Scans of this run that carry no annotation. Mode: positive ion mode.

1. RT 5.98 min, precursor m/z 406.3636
mz	133.0970	137.1051	147.0428	148.0783	164.0705	200.0321	201.0437	224.1964	246.7190	264.1247	270.0627	296.0925	333.1721	367.1885
Intensity	564	551	704	704	564	538	576	999	679	602	666	717	576	564

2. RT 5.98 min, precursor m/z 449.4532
mz	138.0901	146.0730	156.0748	210.1494	211.1498	211.7609	213.0683	229.0806	277.2318	288.2088	400.6684	416.3156	417.3191	418.3295
Intensity	176	179	348	278	282	194	194	201	190	201	168	999	355	253

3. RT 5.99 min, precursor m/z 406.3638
mz	95.0850	147.0423	164.0675	181.0072	183.0193	200.0469	224.2087	269.1088	361.1548	364.1102	370.2415	392.7538	404.2332	404.7574
Intensity	354	799	973	522	387	999	419	367	490	367	451	354	406	548

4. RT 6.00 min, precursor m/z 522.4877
mz	440.2076	442.2966	450.2743	451.2741	452.2829	468.2905	476.1868	477.1887	478.1885	486.3140	504.2850	505.2859	506.2824	507.2936
Intensity	183	196	999	217	397	223	509	490	205	251	475	186	276	227

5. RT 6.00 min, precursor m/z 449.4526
mz	116.9868	126.0801	145.0959	177.1117	192.1405	210.1491	211.1519	260.1460	325.1075	364.2205	364.7029	401.1665	416.3115	417.3274
Intensity	287	219	222	204	392	999	369	215	200	204	192	298	558	275

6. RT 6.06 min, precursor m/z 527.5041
mz	123.0707	312.2631	408.2368	410.2207	440.5354	450.2722	451.2825	452.2693	453.2753	462.2386	506.2794	508.3287	524.3015	525.3103
Intensity	70	70	125	104	78	435	90	113	94	96	110	103	999	489

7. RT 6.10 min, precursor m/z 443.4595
mz	105.0815	118.0633	131.0527	164.0760	189.1618	278.8679	315.1751	408.2209	409.2284	409.3584	410.2247	440.2646	441.2616	441.7668
Intensity	351	378	432	351	493	338	351	999	452	398	500	331	891	567

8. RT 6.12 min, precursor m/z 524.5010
mz	408.2278	411.2204	450.2769	451.2792	452.2725	462.2737	476.1953	478.1859	480.2714	486.3105	494.3026	507.3103	522.2373	522.2958
Intensity	71	40	95	41	73	64	43	41	35	51	56	40	57	999

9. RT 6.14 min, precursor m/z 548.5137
mz	128.9606	163.0798	226.9533	364.6986	410.2478	466.4830	482.2185	484.3445	516.2659	529.3638	538.2836	544.8061	546.3921	546.8954
Intensity	595	674	595	561	584	584	561	561	573	662	629	617	999	617

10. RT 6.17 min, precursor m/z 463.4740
mz	145.0689	150.8828	171.0649	186.0853	253.9021	337.1548	391.2094	426.2635	427.2614	442.1978	454.2502	460.2248	461.2272	461.2932
Intensity	244	256	332	294	302	441	290	525	290	290	281	999	953	285

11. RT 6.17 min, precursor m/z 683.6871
mz	256.0945	308.0848	335.2553	438.9150	464.8931	469.2667	484.2251	505.3700	524.1888	612.8384	630.3255	667.3271	668.4843	680.4785
Intensity	700	656	686	671	671	656	715	746	671	775	656	671	671	999

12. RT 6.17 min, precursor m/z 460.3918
mz	95.8978	192.0635	199.0959	220.1042	266.9934	297.8745	321.1431	322.1443	337.1579	347.1378	391.2080	407.2096	426.2553	458.1678
Intensity	579	534	534	670	579	534	613	534	795	534	931	545	999	625

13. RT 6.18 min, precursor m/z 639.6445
mz	99.0766	142.9675	201.0910	216.0931	285.2427	333.1672	419.2348	429.1978	500.1522	507.1408	553.2998	554.2430	569.1071	606.1476
Intensity	587	598	456	554	999	511	522	456	522	543	771	489	478	489

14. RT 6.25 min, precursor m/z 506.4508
mz	125.9613	136.1139	164.1059	192.0995	263.1320	288.9211	337.7266	409.7112	414.8747	421.2232	434.2322	456.2076	503.3438	504.2930
Intensity	337	312	999	556	312	493	356	331	531	456	343	312	456	424

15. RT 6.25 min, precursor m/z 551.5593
mz	105.0444	163.1099	194.9312	214.1145	265.1143	267.1171	287.1381	295.9032	345.1685	465.2489	507.2397	525.8122	548.3128	549.3184
Intensity	393	467	434	393	377	434	614	401	450	688	606	377	556	999

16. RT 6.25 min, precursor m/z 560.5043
mz	254.1749	264.8908	266.0921	280.1438	281.1461	282.1431	310.1149	322.1440	366.1806	367.1862	467.2947	504.2362	505.2283	516.2729
Intensity	65	63	90	999	308	84	140	119	542	100	62	125	130	82

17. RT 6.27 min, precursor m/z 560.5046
mz	219.0987	224.0811	225.0838	280.1425	281.1472	304.1595	310.1213	322.1547	323.1560	366.1807	367.1822	368.1806	454.2313	504.2328
Intensity	38	133	41	999	206	38	61	108	48	650	121	65	46	118

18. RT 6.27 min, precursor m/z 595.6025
mz	128.9513	155.0666	226.9571	250.1241	271.1485	281.1341	285.2461	286.0331	396.7572	482.3135	524.3090	542.2599	581.8809	593.4772
Intensity	725	660	822	693	999	725	789	757	709	709	693	854	677	934

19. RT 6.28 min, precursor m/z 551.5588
mz	127.0400	171.0727	278.8899	425.0731	425.2043	453.2245	466.2413	466.8860	506.2674	518.3375	520.2964	546.7126	548.3155	549.3126
Intensity	546	474	484	525	474	515	505	628	824	484	484	484	999	505

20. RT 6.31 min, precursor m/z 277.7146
mz	65.0788	149.0218	167.0702	170.0100	180.2070	207.0455	213.0735	251.0838	254.7464	255.1181	260.1420	264.1227	265.1297	269.1276
Intensity	301	745	315	363	315	363	335	315	390	999	369	650	342	335

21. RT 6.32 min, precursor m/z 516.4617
mz	215.0738	224.0803	280.1433	280.1767	281.1440	282.1490	310.1212	322.1534	366.1812	367.1878	388.6586	460.2064	497.3135	514.8063
Intensity	54	120	999	95	234	54	56	89	428	132	71	167	54	55

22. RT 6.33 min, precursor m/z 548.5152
mz	183.1010	275.1315	276.2085	287.1486	290.1777	401.0700	426.2603	428.3416	465.2330	491.9366	506.2377	530.8211	546.3915	546.8393
Intensity	481	444	472	795	536	472	453	444	629	462	999	472	527	564

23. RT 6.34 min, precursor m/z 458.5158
mz	165.0888	209.1144	242.9742	247.2001	271.1561	291.2341	315.1800	316.1799	335.2567	377.1971	441.3197	442.3261	443.3336	456.2532
Intensity	123	86	89	83	81	94	999	186	85	97	999	299	100	89

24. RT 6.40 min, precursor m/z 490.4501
mz	148.1242	238.2139	267.1600	276.0666	293.1754	338.0675	366.6736	419.2985	421.9375	436.2805	440.9739	454.2928	470.2811	473.2723
Intensity	375	400	472	384	375	424	391	495	384	999	719	432	432	384

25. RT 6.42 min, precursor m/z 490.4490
mz	144.9017	148.1147	149.9901	202.1230	220.9295	306.8682	313.7736	325.1003	326.8859	368.1003	403.1656	419.1793	445.0158	450.2530
Intensity	584	597	623	584	688	765	713	701	610	584	584	999	584	610

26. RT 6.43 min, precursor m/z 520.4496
mz	104.0072	199.1101	215.1472	229.0114	232.8850	246.0413	262.0526	263.1264	296.1712	460.2586	497.2434	498.2867	499.7402	509.3228
Intensity	814	907	962	944	777	758	832	758	777	870	888	870	999	832

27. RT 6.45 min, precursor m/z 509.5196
mz	155.0661	506.2834	507.2860	507.3277
Intensity	26	999	658	623

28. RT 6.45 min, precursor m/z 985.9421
mz	504.2850	505.2861	506.2829	507.2838	508.2875
Intensity	999	285	403	120	31

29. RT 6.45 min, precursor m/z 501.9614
mz	159.0796	190.1210	226.9475	450.2783	452.2681	468.3126	469.3110	470.2132	482.3050	483.3063	484.3018	485.3515	486.2670	499.3547
Intensity	264	253	232	296	310	999	299	227	976	738	594	345	224	230

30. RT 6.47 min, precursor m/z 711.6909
mz	207.1353	211.2162	214.9778	289.1824	331.1664	435.2098	504.2841	505.2810	506.2799	564.7453	593.1833	609.3036	705.2202	707.5123
Intensity	626	604	681	999	571	527	658	538	834	604	571	626	648	790

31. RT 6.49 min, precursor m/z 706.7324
mz	122.8855	125.0924	173.0467	177.1092	233.1899	270.1938	277.2122	413.2285	488.3344	497.1729	506.3049	520.2397	639.3630	654.9283
Intensity	656	458	583	562	510	489	999	500	510	520	874	478	770	510

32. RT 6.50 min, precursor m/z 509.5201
mz	155.0620	171.0605	505.2945	506.2802	507.2845	507.3278
Intensity	26	21	22	636	433	999

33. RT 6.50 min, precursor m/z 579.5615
mz	135.0510	254.0967	288.9179	291.1386	304.8918	319.0442	328.1429	467.2278	500.7154	549.3051	552.4061	559.7119	576.3984	577.3022
Intensity	754	819	786	835	786	786	737	934	819	884	999	819	901	934

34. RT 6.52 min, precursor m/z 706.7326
mz	160.0328	163.1135	171.1180	239.1032	261.2230	331.2364	430.2277	463.3144	504.2916	506.2920	592.4296	677.3825	692.3903	704.3956
Intensity	744	835	817	763	781	781	799	872	853	817	999	744	980	799

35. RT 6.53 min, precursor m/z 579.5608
mz	119.1471	166.0337	188.1061	214.0721	218.0029	221.1372	280.1409	293.1935	326.2000	368.3229	420.1793	440.2404	453.2995	542.8289
Intensity	916	916	982	766	766	766	916	749	883	999	766	766	782	782

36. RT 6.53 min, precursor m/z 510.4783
mz	158.9597	363.1589	382.0941	436.2518	438.2553	439.2682	447.0974	492.2744	507.2859	507.3275	508.2394	508.2860	508.3310	508.4035
Intensity	31	31	37	88	33	36	35	40	355	999	56	173	777	36

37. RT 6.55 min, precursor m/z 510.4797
mz	164.1087	214.1071	289.1733	421.2120	428.7927	436.2575	438.2531	441.2515	478.2656	480.2433	507.1822	507.3272	508.2871	508.3304
Intensity	47	33	33	46	38	45	38	36	52	51	37	999	115	685

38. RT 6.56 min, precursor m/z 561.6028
mz	142.0706	147.0732	176.8555	179.1066	276.1603	280.1438	301.1309	366.1875	368.1855	405.1991	413.2820	418.1017	505.2505	549.5162
Intensity	587	587	637	537	700	999	612	737	600	587	562	612	637	537

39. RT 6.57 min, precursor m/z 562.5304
mz	226.9485	262.9212	264.1261	285.2419	305.1972	376.8697	441.7249	452.2759	467.7762	504.1608	512.6631	558.0631	560.3076	560.3834
Intensity	783	567	624	545	590	601	636	522	670	522	624	636	999	760

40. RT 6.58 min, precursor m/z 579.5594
mz	235.1385	262.1120	277.0279	288.9202	356.9073	406.2260	442.2227	494.2953	516.9567	530.2840	548.4589	558.4345	560.3029	573.2258
Intensity	944	999	763	744	890	763	944	763	999	799	781	781	799	781

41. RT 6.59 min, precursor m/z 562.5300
mz	145.0607	226.9440	243.1020	311.1199	344.0856	362.9183	365.1992	366.1752	374.8177	385.2367	506.8186	520.2534	547.2950	560.4037
Intensity	575	686	505	535	555	888	515	979	595	585	626	555	515	999

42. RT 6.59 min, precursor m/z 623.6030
mz	163.1140	209.7654	211.1192	259.9357	329.8735	345.1458	405.4045	406.2263	422.1243	490.2648	591.2599	592.2522	600.0890	605.7812
Intensity	533	488	522	555	500	899	999	500	522	511	466	500	533	544

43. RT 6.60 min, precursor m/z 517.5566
mz	157.1016	177.1075	194.1226	246.9956	272.1448	366.1706	427.9291	447.7220	457.3175	475.7245	490.8862	499.5786	503.4510	514.3138
Intensity	608	494	639	525	556	999	649	628	670	741	535	587	525	659

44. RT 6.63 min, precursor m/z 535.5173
mz	149.0928	194.9298	205.1878	226.9542	308.8525	336.1438	368.2125	390.4518	391.2070	394.9272	433.3044	464.3219	493.1760	494.2858
Intensity	512	576	576	999	538	551	525	794	551	551	538	615	538	615

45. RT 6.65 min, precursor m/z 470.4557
mz	110.0115	121.0625	166.0400	184.0546	402.8918	420.2426	421.2478	436.2604	437.2602	437.7271	438.2561	439.2599	440.2536	468.2897
Intensity	94	126	109	191	81	82	101	999	585	94	686	247	116	302

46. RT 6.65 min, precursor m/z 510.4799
mz	232.1003	329.2805	395.8572	436.2575	481.2386	492.2001	492.3767	505.1886	506.2828	507.2856	507.3268	508.2449	508.2849	508.3298
Intensity	77	87	78	109	83	93	78	81	100	441	999	176	161	564

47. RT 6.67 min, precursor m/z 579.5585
mz	163.0224	183.0727	226.9485	248.9413	257.0945	287.1405	301.0832	314.8195	392.8860	442.8632	467.2213	519.3438	543.1548	556.1892
Intensity	697	802	727	772	742	999	697	742	984	712	939	878	727	727

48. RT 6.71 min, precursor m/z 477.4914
mz	111.0423	124.0757	139.0747	149.1003	273.1501	289.8105	315.1797	327.1287	366.2989	367.2973	373.1359	422.2426	450.2711	475.2970
Intensity	232	220	212	236	220	216	204	183	999	208	196	212	265	224

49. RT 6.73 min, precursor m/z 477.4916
mz	99.9012	133.0472	178.1264	185.0786	199.0923	215.0859	337.1604	366.2993	394.8092	430.2453	434.2624	448.0962	450.2696	475.3242
Intensity	333	262	297	291	274	303	494	999	309	280	446	268	529	410

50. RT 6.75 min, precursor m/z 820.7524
mz	97.1009	199.1590	252.0783	254.1138	311.1900	334.0972	366.2940	367.3127	420.2498	426.2631	461.2314	462.2393	646.2626	749.2127
Intensity	451	628	469	477	610	442	575	575	460	460	999	751	477	504

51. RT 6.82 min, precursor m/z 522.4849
mz	159.0781	220.2097	374.4364	413.3011	414.2972	442.2911	443.2939	450.2694	451.2703	478.2666	486.3156	487.3205	492.2844	520.2533
Intensity	164	119	110	152	383	999	271	464	165	144	587	178	112	159

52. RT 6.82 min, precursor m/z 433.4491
mz	97.0616	101.9522	158.9577	179.1071	191.1701	226.9497	246.0333	293.1340	325.6980	344.8833	353.0834	366.2933	430.3198	431.2821
Intensity	476	495	485	457	438	999	476	704	457	495	438	837	961	713

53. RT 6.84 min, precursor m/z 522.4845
mz	179.1030	414.2949	415.3002	442.2928	443.2990	450.2722	451.2723	452.2746	478.2701	480.2736	486.3173	487.3269	492.2815	519.2676
Intensity	125	416	197	999	377	629	175	229	332	117	583	217	183	122

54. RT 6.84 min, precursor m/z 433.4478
mz	158.9654	209.0861	275.1372	293.1353	350.8887	366.2982	367.2964	372.0688	381.1549	384.9911	395.2014	398.1976	418.2336	431.3174
Intensity	671	602	725	780	671	958	835	849	657	616	890	616	657	999

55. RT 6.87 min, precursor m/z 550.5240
mz	155.0711	185.1063	208.1352	265.2570	284.1686	288.9159	406.3800	436.3273	460.2855	462.3412	514.3500	532.3176	533.3561	548.3164
Intensity	544	699	655	588	578	655	555	588	600	666	655	999	622	921

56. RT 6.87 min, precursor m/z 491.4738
mz	110.0329	158.9607	169.0417	228.1020	242.2751	279.0563	279.0895	290.9237	403.1653	445.1626	453.0821	484.7131	489.1127	489.3218
Intensity	756	554	783	567	648	634	567	661	607	661	648	769	661	999

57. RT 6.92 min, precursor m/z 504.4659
mz	137.0971	140.0720	156.0738	159.0849	171.0619	200.0622	215.9146	310.1320	351.8146	429.2612	465.1138	468.3027	483.3010	502.3745
Intensity	999	874	812	843	749	827	843	890	749	749	827	999	781	749

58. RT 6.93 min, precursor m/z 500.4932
mz	105.0723	121.0998	128.9507	201.1331	213.0790	215.0675	223.0157	226.9503	243.0998	294.9357	450.2784	482.3052	483.3069	498.2693
Intensity	477	431	449	614	495	440	440	697	440	467	999	632	651	614

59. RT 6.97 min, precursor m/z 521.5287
mz	124.0365	133.0434	163.0961	381.1830	393.1762	442.2884	450.2744	459.4543	474.2747	486.3178	486.3845	518.2545	519.3150	519.3467
Intensity	298	331	304	276	326	751	999	298	298	834	282	271	271	287

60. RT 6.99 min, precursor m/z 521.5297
mz	145.0446	161.0980	198.1083	214.9189	307.2585	351.1956	381.1989	414.2928	415.2986	442.2881	450.2735	486.3188	487.3150	509.2877
Intensity	372	418	387	364	379	441	403	565	364	635	480	999	426	364

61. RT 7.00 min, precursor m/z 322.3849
mz	174.0287	194.8783	206.8771	226.9347	261.2121	261.2539	263.1549	289.1822	296.2565	300.9120
Intensity	749	916	832	916	999	728	832	832	916	770

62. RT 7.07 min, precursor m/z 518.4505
mz	176.0406	190.1186	241.1401	251.9023	267.0809	299.2022	335.2634	360.6591	395.1866	482.0708	486.3238	501.3967	515.3586	516.3411
Intensity	789	999	684	723	723	684	947	762	762	736	947	789	960	736

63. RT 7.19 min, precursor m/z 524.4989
mz	268.2299	313.2119	315.1660	342.9352	377.8405	414.2969	450.2737	451.2803	452.2685	509.2948	521.2896	521.3409	522.2966	522.3390
Intensity	173	170	173	217	180	271	999	189	230	202	198	662	785	936

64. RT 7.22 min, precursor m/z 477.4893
mz	109.0996	150.0863	214.9153	230.8990	308.1127	318.1902	360.1068	387.1651	394.2606	420.8544	459.2692	465.7395	475.3193	475.8163
Intensity	786	737	770	655	705	655	803	737	770	803	754	901	999	835

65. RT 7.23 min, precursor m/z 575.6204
mz	123.1114	180.0647	237.1636	252.2308	271.1875	279.3018	295.1025	302.1516	404.7283	416.4360	541.3152	549.2666	549.3365	573.3345
Intensity	403	438	429	395	403	465	386	429	429	535	824	395	535	999

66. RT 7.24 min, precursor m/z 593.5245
mz	283.1798	376.2031	405.4097	459.2325	459.4349	460.4460	461.4457	529.3456	544.4280	549.3140	575.2961	577.2920	590.3505	591.3961
Intensity	401	394	415	408	999	475	408	503	387	415	741	788	408	727

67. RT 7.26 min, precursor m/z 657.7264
mz	175.0750	179.1158	203.1476	305.1761	402.7463	449.2490	478.8043	520.9392	567.8198	607.1902	621.3093	654.3029	654.4089	655.2866
Intensity	561	653	612	632	571	601	520	642	540	551	592	632	653	999

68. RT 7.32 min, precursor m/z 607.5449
mz	131.0494	148.0775	205.1321	231.0540	373.7531	394.6847	408.2530	444.2309	457.2516	529.3417	553.3333	573.3527	574.2726	589.3029
Intensity	623	513	363	356	445	377	678	835	404	418	999	404	383	418

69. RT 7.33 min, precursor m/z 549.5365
mz	136.0786	165.2053	170.1005	183.1005	235.1889	241.1061	286.1078	299.1405	352.8234	375.6906	411.2488	423.1899	462.7184	463.2257
Intensity	863	757	666	757	681	696	651	651	712	666	908	651	878	999

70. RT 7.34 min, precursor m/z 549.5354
mz	140.0768	164.0283	293.1752	297.7036	313.0793	321.1689	323.8670	393.4087	396.1724	425.9984	435.3059	487.7323	493.6830	547.3100
Intensity	757	790	790	774	790	951	806	870	838	870	806	983	935	999

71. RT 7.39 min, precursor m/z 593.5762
mz	111.0771	235.1296	241.1011	243.9354	339.2873	408.2280	418.3003	435.7339	461.2900	524.3240	526.3171	555.0618	577.3115	591.1757
Intensity	753	786	999	704	786	704	704	819	737	721	753	835	917	770

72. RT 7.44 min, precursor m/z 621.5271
mz	226.9510	563.3022	564.3049	565.2992	566.2994	573.2810	574.2770	575.2958	603.2951	604.3006	605.2907	606.2952	618.4699	619.4257
Intensity	158	880	447	467	206	240	143	122	999	510	898	162	132	261

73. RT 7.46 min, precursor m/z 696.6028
mz	220.0834	322.0927	400.1938	420.8795	428.1896	478.2631	479.2532	515.2513	570.3173	611.5020	644.3436	660.3872	677.0498	693.3705
Intensity	530	591	693	642	571	979	897	724	999	581	540	612	663	775

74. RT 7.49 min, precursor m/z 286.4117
mz	60.0071	109.0998	189.1568	207.1088	220.0954	221.1594	234.8622	252.7811	252.8981	259.8789	268.3009	272.2969	284.2694	284.3267
Intensity	311	281	257	311	257	269	263	317	275	275	467	251	275	999

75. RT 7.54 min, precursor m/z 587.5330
mz	409.3458	493.3445	529.3162	530.3228	531.3150	532.3102	539.3068	540.2997	541.3141	569.3124	570.3163	571.3127	572.3062	585.3077
Intensity	185	114	409	109	128	105	196	102	112	999	329	190	226	117

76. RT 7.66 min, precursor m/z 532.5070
mz	274.9207	293.2132	313.2101	315.1959	367.1013	459.0069	465.8104	466.8459	497.2760	518.4135	519.2946	526.2659	530.4067	530.8467
Intensity	775	791	761	746	880	731	746	805	820	895	775	731	999	746

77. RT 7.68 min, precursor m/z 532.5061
mz	191.1381	211.2041	226.9421	245.0804	277.1852	309.1940	397.2229	443.1923	466.9744	485.2968	502.9402	503.3029	517.3164	530.3116
Intensity	509	437	437	446	509	491	428	446	437	606	491	999	678	482

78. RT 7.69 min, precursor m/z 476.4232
mz	122.1115	139.0543	156.0790	206.0280	210.1470	262.9324	372.1853	401.2186	419.7422	428.2193	444.2190	444.2905	451.0520	469.9807
Intensity	979	919	919	839	759	999	939	919	819	759	779	779	739	879

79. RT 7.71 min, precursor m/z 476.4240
mz	51.9820	119.0849	135.0059	198.0213	281.2513	360.8849	388.8750	389.1693	421.6968	430.6848	445.2679	446.2215	460.1876	467.1847
Intensity	773	805	838	838	789	822	854	999	838	805	934	822	789	757

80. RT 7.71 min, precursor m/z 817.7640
mz	76.0153	211.1302	226.9525	287.0541	301.0880	350.8897	362.9394	414.7342	416.2674	425.3250	498.8914	508.2955	657.4419	814.5179
Intensity	621	689	621	608	689	621	810	742	716	594	594	621	608	999

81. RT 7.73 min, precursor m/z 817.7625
mz	158.9730	220.9349	226.9509	299.9742	410.2449	469.2755	506.3018	595.8394	641.4390	740.1810	793.9725	794.3478	807.9725	814.5153
Intensity	766	688	999	675	792	986	688	766	778	714	688	714	701	766

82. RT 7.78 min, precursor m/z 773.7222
mz	108.0468	149.0575	226.9523	285.2389	362.9279	372.0974	460.2184	469.2888	551.3884	566.8843	567.2282	647.3393	753.4674	771.4806
Intensity	481	463	590	654	463	500	999	536	509	745	472	481	481	754

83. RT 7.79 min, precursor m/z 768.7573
mz	127.1092	149.0606	150.0629	158.9687	262.1846	285.2489	313.2805	385.1843	467.1770	511.2237	623.4152	669.6835	719.4909	765.4871
Intensity	377	999	418	434	418	508	426	409	393	508	377	385	450	598

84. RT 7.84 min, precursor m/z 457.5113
mz	140.9897	167.0673	191.0994	199.1458	213.2041	232.8996	235.1644	239.2280	265.0693	343.0728	387.9967	418.2755	436.2571	450.0549
Intensity	644	694	711	914	711	678	846	711	694	762	846	999	762	864

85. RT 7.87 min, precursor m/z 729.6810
mz	98.0663	145.1019	149.0629	226.9494	231.0731	288.9281	399.2076	446.3473	480.2786	563.8290	631.4380	663.3322	726.4240	726.4609
Intensity	410	500	483	835	500	426	475	417	442	442	475	410	999	491

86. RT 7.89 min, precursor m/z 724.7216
mz	149.0585	150.0608	158.9531	166.9796	187.0334	200.9496	270.9193	278.2149	303.1143	310.8997	314.9406	417.7868	467.3175	721.4832
Intensity	999	789	484	463	505	515	473	515	747	610	568	484	463	778

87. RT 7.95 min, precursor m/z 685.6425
mz	147.1171	175.1507	211.2032	215.0697	226.9536	227.9511	231.0651	244.1177	305.8984	491.3715	549.2335	573.2807	682.3209	683.4340
Intensity	804	649	623	584	999	584	662	934	623	623	610	649	610	726

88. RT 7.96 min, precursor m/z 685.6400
mz	183.0973	226.9488	280.1972	384.8078	480.4983	499.8997	505.2975	508.4084	531.2296	586.8179	592.2726	610.8421	652.4601	682.4321
Intensity	727	999	908	757	757	818	878	712	712	712	712	818	727	954

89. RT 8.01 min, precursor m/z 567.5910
mz	202.9283	210.2238	226.9470	242.1286	296.9370	303.1757	354.3332	362.9268	394.3269	396.1585	424.8922	430.9254	529.8167	551.2952
Intensity	679	782	999	500	679	512	538	858	538	500	551	538	679	602

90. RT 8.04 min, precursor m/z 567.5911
mz	142.9352	200.1429	203.1068	217.0759	226.9636	287.1509	296.1419	352.2946	362.9265	372.9090	376.1939	400.7221	455.2513	535.2902
Intensity	582	582	556	556	607	695	784	556	999	582	620	645	721	569

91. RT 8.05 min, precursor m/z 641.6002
mz	129.0925	149.0560	231.0678	269.0970	319.1591	339.7215	384.0070	414.3514	439.1398	507.1317	519.3300	521.4180	527.3370	567.8121
Intensity	898	847	982	847	999	813	830	864	762	796	915	762	898	813

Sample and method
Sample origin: Cyanobacteria
Acquired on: maXis
Preparation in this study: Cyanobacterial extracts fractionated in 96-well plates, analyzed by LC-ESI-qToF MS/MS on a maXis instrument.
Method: LC-ESI-qToF MS/MS, maXis
Data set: Cyanobacteria
Accession: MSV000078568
